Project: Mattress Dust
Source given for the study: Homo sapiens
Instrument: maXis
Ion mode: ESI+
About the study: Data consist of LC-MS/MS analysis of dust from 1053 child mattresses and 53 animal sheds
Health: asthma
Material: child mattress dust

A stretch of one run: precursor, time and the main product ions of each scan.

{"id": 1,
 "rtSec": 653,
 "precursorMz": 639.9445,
 "x": [133.0862,144.0768,155.0955,166.0881,177.1111,178.1170,188.1035,199.0958,210.1158,221.1375,243.1160,265.1615,283.2592,289.1595,311.2931,333.1835,375.1966,377.2122,378.2147,385.2425,393.2087,419.2269,421.2343,455.3290,463.2493,485.3401,569.3062],
 "relInt": [1.00,0.84,0.37,0.19,0.97,0.18,0.67,0.26,0.29,0.37,0.26,0.26,0.48,0.25,0.36,0.18,0.27,0.49,0.24,0.20,0.25,0.29,0.39,0.21,0.19,0.20,0.18]}

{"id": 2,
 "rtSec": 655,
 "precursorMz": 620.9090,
 "x": [133.0864,144.0752,166.0901,177.1139,188.1061,333.1828,377.2136,569.3103,613.3354,620.9102],
 "relInt": [0.08,0.04,0.06,0.04,0.02,0.04,0.05,0.02,0.04,1.00]}

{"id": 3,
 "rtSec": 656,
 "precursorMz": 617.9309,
 "x": [117.0961,124.0821,133.0854,144.0761,161.0975,166.0879,177.1114,188.0986,221.1378,333.1846,377.2136,385.2498,421.2385,441.3083,469.3360,613.3400,615.4437],
 "relInt": [0.21,0.34,1.00,0.41,0.23,0.44,0.58,0.28,0.46,0.26,0.26,0.23,0.30,0.17,0.18,0.19,0.83]}

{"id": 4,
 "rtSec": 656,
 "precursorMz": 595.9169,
 "x": [117.0900,133.0865,144.0763,166.0890,177.1102,188.1016,221.1358,232.1283,289.1575,333.1866,375.1950,377.2112,419.2229,421.2398,455.3232,484.2072,485.3372,525.2878,569.3156],
 "relInt": [0.39,1.00,0.90,0.99,1.00,0.28,0.43,0.22,0.31,0.42,0.30,0.35,0.24,0.62,0.24,0.24,0.23,0.32,0.29]}

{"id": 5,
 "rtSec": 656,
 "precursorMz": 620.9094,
 "x": [133.0854,144.0757,177.1147,333.1945,620.9092],
 "relInt": [0.09,0.11,0.09,0.07,1.00]}

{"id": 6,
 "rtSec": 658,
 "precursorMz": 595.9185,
 "x": [133.0861,144.0754,166.0893,177.1104,188.0993,333.1937,377.2159,421.2450,472.3442,479.2412,569.3035],
 "relInt": [1.00,0.80,0.54,0.63,0.21,0.25,0.36,0.32,0.26,0.21,0.29]}

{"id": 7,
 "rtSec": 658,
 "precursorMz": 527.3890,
 "x": [243.1199,527.3893],
 "relInt": [0.05,1.00]}

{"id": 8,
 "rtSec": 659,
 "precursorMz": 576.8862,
 "x": [133.0867,144.0766,166.0896,265.1591,333.1929,377.2062,421.2383,525.2895,576.8831],
 "relInt": [0.09,0.04,0.06,0.03,0.04,0.07,0.04,0.03,1.00]}

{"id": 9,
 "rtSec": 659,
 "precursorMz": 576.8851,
 "x": [133.0857,177.1117,188.1022,377.2178,421.2420,569.3129,576.8847],
 "relInt": [0.08,0.09,0.09,0.07,0.06,0.05,1.00]}

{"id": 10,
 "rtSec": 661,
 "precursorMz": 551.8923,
 "x": [117.0911,131.0760,133.0864,144.0762,166.0882,177.1117,178.1125,188.0993,221.1373,265.1626,333.1892,377.2150,378.2099,419.2235,421.2407,481.2520,483.3576,525.2802,526.2836,529.3644],
 "relInt": [0.23,0.25,0.98,0.67,0.41,1.00,0.21,0.24,0.34,0.21,0.56,0.36,0.20,0.28,0.33,0.23,0.26,0.31,0.28,0.20]}

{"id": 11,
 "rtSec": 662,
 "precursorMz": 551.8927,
 "x": [133.0867,144.0815,166.0872,177.1112,221.1336,333.1874,377.2126,421.2345],
 "relInt": [0.86,0.70,0.85,1.00,0.56,0.40,0.48,0.40]}

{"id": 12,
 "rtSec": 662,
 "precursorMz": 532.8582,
 "x": [166.0912,177.1090,333.1895,377.2102,532.8552],
 "relInt": [0.09,0.14,0.07,0.08,1.00]}

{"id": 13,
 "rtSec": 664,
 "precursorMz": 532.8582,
 "x": [133.0860,177.1127,525.2961,532.8577],
 "relInt": [0.15,0.07,0.09,1.00]}

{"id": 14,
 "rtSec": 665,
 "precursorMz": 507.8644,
 "x": [133.0864,144.0778,146.0895,166.0896,177.1117,221.1368,333.1780,375.2016,377.2079,421.2396,481.2602],
 "relInt": [1.00,0.68,0.29,0.68,0.83,0.60,0.29,0.42,0.38,0.34,0.42]}

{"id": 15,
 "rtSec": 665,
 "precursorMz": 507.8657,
 "x": [133.0874,144.0784,177.1108,188.1037,333.1844,377.2135,421.2451,437.2313,481.2620,482.2574],
 "relInt": [1.00,0.84,0.71,0.32,0.85,0.78,0.34,0.29,0.54,0.32]}

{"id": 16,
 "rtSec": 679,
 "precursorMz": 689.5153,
 "x": [689.5156],
 "relInt": [1.00]}

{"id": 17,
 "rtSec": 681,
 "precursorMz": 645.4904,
 "x": [643.4719,645.4899],
 "relInt": [0.01,1.00]}
